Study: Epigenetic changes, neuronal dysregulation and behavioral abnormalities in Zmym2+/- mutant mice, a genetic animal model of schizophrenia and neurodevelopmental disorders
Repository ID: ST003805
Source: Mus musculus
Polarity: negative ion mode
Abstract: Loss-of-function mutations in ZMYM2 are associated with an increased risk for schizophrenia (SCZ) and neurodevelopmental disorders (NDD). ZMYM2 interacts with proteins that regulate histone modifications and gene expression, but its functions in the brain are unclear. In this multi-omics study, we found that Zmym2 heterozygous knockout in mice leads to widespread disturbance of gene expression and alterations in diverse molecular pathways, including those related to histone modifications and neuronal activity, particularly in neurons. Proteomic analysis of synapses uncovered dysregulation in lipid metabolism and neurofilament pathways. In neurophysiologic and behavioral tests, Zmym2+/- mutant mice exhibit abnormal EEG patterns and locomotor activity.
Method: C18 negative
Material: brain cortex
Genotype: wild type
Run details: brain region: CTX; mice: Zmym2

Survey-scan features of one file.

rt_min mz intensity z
15.61 106.041 2.6e7 1
15.61 151.014 1.2e7 -
15.61 107.036 5.5e6 -
15.70 136.891 3.9e6 -
15.72 106.041 8.0e6 1
15.72 136.891 5.0e6 -
15.73 161.913 3.6e6 -
15.74 150.997 1.2e7 -
15.75 117.929 4.6e6 -
15.75 122.976 1.4e7 -
15.75 161.913 4.0e6 -
15.76 136.891 6.1e6 -
15.76 146.011 4.1e6 -
15.77 106.041 5.6e6 -
15.79 161.913 3.4e6 -
15.85 106.041 4.8e6 -
15.86 146.011 4.5e6 -
15.87 136.892 1.2e7 -
15.87 117.929 3.9e6 -
15.88 146.011 4.8e6 -
15.88 106.041 4.3e6 -
15.90 135.895 3.9e6 -
15.92 106.041 4.5e6 -
15.92 135.895 4.6e6 1
15.95 146.011 5.4e6 -
15.95 265.147 3.6e7 -
15.95 117.929 3.6e6 -
15.96 212.075 3.3e6 -
15.98 106.041 2.4e7 -
16.00 149.994 4.2e8 1
16.00 109.004 8.5e7 1
16.00 106.005 1.9e7 1
16.00 151.014 1.7e7 1
16.00 180.981 5.8e6 1
16.00 150.991 4.6e6 -
16.00 133.999 3.8e6 -
16.00 248.973 3.3e7 -
16.00 121.999 2.7e7 1
16.00 135.895 7.4e6 1
16.00 266.151 4.3e6 -
16.00 117.929 3.7e6 -
16.02 212.075 3.5e6 -
16.03 136.892 2.2e7 -
16.03 146.011 7.9e6 1
16.03 135.894 7.7e6 1
16.06 106.041 3.9e6 -
16.07 297.152 5.7e7 1
16.07 149.989 3.4e6 -
16.07 149.988 3.3e6 -
16.07 134.895 6.8e7 -
16.07 178.965 6.6e6 1
16.08 146.011 8.1e6 -
16.08 110.007 3.5e6 -
16.08 106.041 1.4e7 1
16.08 107.036 3.8e6 -
16.08 212.075 3.4e6 -
16.12 132.900 3.3e6 -
16.13 117.929 4.0e6 -
16.14 135.894 7.5e6 1
16.14 117.928 5.5e6 -
16.16 135.894 7.0e6 -
16.16 161.913 3.2e6 -
16.17 133.999 3.1e6 -
16.17 117.929 4.1e6 -
16.21 135.894 6.6e6 -
16.21 212.075 3.6e6 -
16.21 132.900 3.1e6 -
16.25 121.999 2.1e7 -
16.25 150.991 3.2e6 -
16.25 106.041 1.9e7 1
16.25 212.075 6.5e6 1
16.25 135.895 6.3e6 1
16.25 107.036 5.8e6 -
16.25 131.036 4.1e6 -
16.27 121.999 1.8e7 -
16.28 146.011 4.7e6 -
16.29 135.895 5.9e6 -
16.29 117.929 4.9e6 -
16.29 132.900 3.2e6 -
16.30 106.041 7.1e6 -
16.30 158.939 1.3e7 -
16.30 135.894 7.0e6 1
16.30 117.929 6.1e6 -
16.30 133.999 3.3e6 -
16.30 121.999 2.0e7 -
16.31 146.011 4.5e6 -
16.33 212.075 3.7e6 -
16.34 135.894 6.5e6 1
16.34 146.011 4.8e6 -
16.36 117.929 4.5e6 1
16.37 311.168 7.7e7 1
16.37 116.928 6.1e7 -
16.37 325.184 4.4e7 1
16.37 117.928 6.6e6 1
16.37 293.179 5.9e6 1
16.37 279.163 4.7e6 -
16.37 146.011 4.5e6 -
16.38 106.041 3.5e6 -
16.38 133.999 3.4e6 -
16.39 135.895 6.3e6 -
